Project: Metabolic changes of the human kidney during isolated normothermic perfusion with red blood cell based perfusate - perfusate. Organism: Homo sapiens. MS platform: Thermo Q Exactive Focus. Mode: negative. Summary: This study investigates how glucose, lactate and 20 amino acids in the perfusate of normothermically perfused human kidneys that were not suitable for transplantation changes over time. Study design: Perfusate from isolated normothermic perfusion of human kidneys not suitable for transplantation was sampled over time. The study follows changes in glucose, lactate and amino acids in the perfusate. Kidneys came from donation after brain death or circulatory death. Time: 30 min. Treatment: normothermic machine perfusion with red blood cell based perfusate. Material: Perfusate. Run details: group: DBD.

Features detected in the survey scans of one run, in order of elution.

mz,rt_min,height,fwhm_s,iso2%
169.834,22.84,7.4e4,106,-
214.859,22.84,5.1e4,99,-
171.831,22.84,4.3e4,99,-
349.074,22.84,1.8e5,126,-
176.983,22.84,8.7e4,251,-
325.184,22.84,7.0e4,149,-
215.138,22.84,3.8e4,126,-
132.868,22.86,1.4e5,123,-
83.033,22.86,1.1e5,169,-
158.956,22.86,8.4e4,131,-
206.942,22.86,2.4e5,151,-
214.071,22.86,2.2e5,222,-
241.217,22.86,1.2e5,126,-
96.986,22.86,8.6e4,139,-
339.927,22.86,3.7e4,86,-
282.252,22.86,3.4e4,94,-
84.009,22.87,1.2e5,141,-
175.124,22.87,5.5e4,141,-
275.935,22.87,3.5e4,116,-
167.836,22.88,6.9e4,104,-
194.093,22.88,4.3e4,98,-
129.092,22.88,7.0e4,256,-
150.111,22.88,3.2e4,102,-
196.853,22.89,3.8e4,106,-
134.865,22.90,7.3e4,123,-
270.088,22.90,6.0e4,126,-
85.999,22.91,1.1e5,170,-
161.913,22.92,1.4e5,117,-
199.170,22.92,7.6e4,301,-
96.977,22.94,1.2e5,10,-
81.046,22.94,1.0e5,114,-
135.093,22.94,9.5e4,105,-
281.248,22.95,1.6e5,121,-
146.966,22.95,2.5e5,58,-
210.088,22.95,1.3e5,114,-
209.129,22.95,4.0e4,85,-
269.248,22.97,6.6e4,90,-
227.201,22.97,2.0e5,151,-
116.010,22.97,5.0e4,114,-
187.107,22.98,1.9e5,160,-
189.139,22.98,9.1e4,114,-
194.856,22.98,3.8e4,95,-
394.867,22.98,3.7e4,85,-
221.104,22.99,1.7e5,123,-
276.931,22.99,1.3e5,125,-
298.913,22.99,3.9e4,77,-
140.986,22.99,4.3e4,16,-
371.055,22.99,3.4e4,66,-
160.935,23.00,5.0e4,59,-
235.120,23.01,4.8e4,99,-
322.055,23.34,1.4e5,20,37
232.924,23.40,1.3e5,2,-
173.957,23.40,6.1e4,14,-
154.947,23.40,5.9e4,9,-
232.979,23.40,4.5e4,2,-
174.954,23.40,4.2e4,9,-
133.066,23.41,1.2e5,13,-
114.936,23.42,3.2e4,9,-
124.984,23.43,3.4e4,8,-
201.906,23.45,9.2e4,8,-
243.899,23.45,5.9e4,8,-
115.921,23.45,4.8e4,9,-
218.852,23.45,6.8e4,8,-
162.913,23.45,5.8e4,8,-
221.874,23.45,3.4e4,8,-
83.025,23.46,7.3e4,8,-
106.041,23.46,3.6e4,8,-
294.831,23.47,2.6e5,7,-
404.014,23.47,2.0e5,8,-
316.778,23.47,7.7e4,7,-
156.921,23.47,4.1e4,9,-
234.820,23.47,3.7e4,7,-
217.853,23.48,2.9e5,8,-
214.859,23.48,1.3e5,8,-
114.934,23.50,2.4e5,8,-
219.175,23.50,2.1e5,22,-
118.927,23.50,1.5e5,8,-
187.051,23.50,8.4e4,22,-
96.977,23.50,7.6e4,13,-
394.867,23.50,4.6e4,8,-
159.939,23.50,3.4e4,8,-
147.092,23.51,3.0e5,10,-
149.108,23.51,2.7e5,14,-
158.072,23.51,2.0e5,10,-
135.894,23.51,1.9e5,7,-
195.905,23.51,1.7e5,11,-
149.072,23.51,1.6e5,13,-
200.119,23.51,1.6e5,9,-
163.087,23.51,1.5e5,13,-
85.999,23.51,1.5e5,8,-
109.040,23.51,1.4e5,11,-
138.013,23.51,1.3e5,9,-
95.980,23.51,1.3e5,23,-
96.970,23.51,1.1e5,19,-
205.159,23.51,1.0e5,20,-
76.970,23.51,1.0e5,19,-
160.935,23.51,1.0e5,8,-
158.939,23.51,9.8e4,8,-
123.056,23.51,9.6e4,9,-
132.900,23.51,9.6e4,7,-
81.046,23.51,9.5e4,13,-
272.883,23.51,8.6e4,11,-
99.006,23.51,8.3e4,13,-
214.135,23.51,8.2e4,9,-
348.095,23.51,8.1e4,24,-
152.035,23.51,7.7e4,21,-
221.104,23.51,7.6e4,9,-
112.985,23.51,7.0e4,11,-
151.051,23.51,6.2e4,15,-
316.889,23.51,6.0e4,9,-
84.009,23.51,5.7e4,12,-
210.088,23.51,5.6e4,13,-
192.911,23.51,5.2e4,11,-
137.892,23.51,4.9e4,7,-
123.902,23.51,4.3e4,11,-
111.020,23.51,4.3e4,9,-
196.903,23.51,4.2e4,11,-
311.168,23.51,4.2e4,14,-
123.988,23.51,4.1e4,8,-
357.937,23.51,4.0e4,13,-
141.923,23.51,3.8e4,4,-
101.981,23.51,3.7e4,10,-
189.139,23.51,3.6e4,12,-
161.108,23.51,3.5e4,9,-
145.077,23.51,3.4e4,9,-
143.915,23.51,3.3e4,8,-
98.967,23.51,3.3e4,18,-
85.029,23.51,3.2e4,3,-
305.081,23.51,2.7e5,2,8
151.040,23.51,2.1e5,2,-
229.050,23.51,1.8e5,2,-
137.024,23.51,1.5e5,2,-
197.060,23.51,8.0e4,2,-
118.030,23.51,6.4e4,1,-
397.108,23.51,5.9e4,2,-
289.086,23.51,5.4e4,2,-
227.071,23.51,5.2e4,2,-
149.061,23.51,5.1e4,2,-
381.113,23.51,4.8e4,2,-
243.066,23.51,4.7e4,2,-
86.025,23.51,4.6e4,5,-
136.040,23.51,3.7e4,1,-
149.024,23.51,3.3e4,2,-
232.924,23.52,6.2e4,2,-
155.002,23.57,2.0e5,3,-
166.054,23.59,3.5e4,3,-
94.980,23.64,8.1e4,9,-
82.030,23.65,4.1e4,9,-
155.001,23.66,2.3e5,32,-
133.066,23.91,7.5e4,29,-
346.099,23.92,9.7e4,33,-
349.073,23.93,9.9e4,28,-
119.035,23.93,6.6e4,14,6
161.913,23.93,6.5e4,35,-
255.233,23.94,1.4e5,33,-
146.966,23.94,1.3e5,28,-
283.264,23.94,8.1e4,33,-
244.897,24.12,1.2e5,22,7
245.894,24.13,2.0e5,21,15
155.002,24.20,1.5e5,6,-
119.035,24.20,5.7e4,6,-
94.980,24.22,5.2e4,6,-
248.973,24.40,3.2e5,5,-
155.002,24.40,1.2e5,4,-
133.066,24.40,4.3e4,4,-
133.066,24.46,4.9e4,3,-
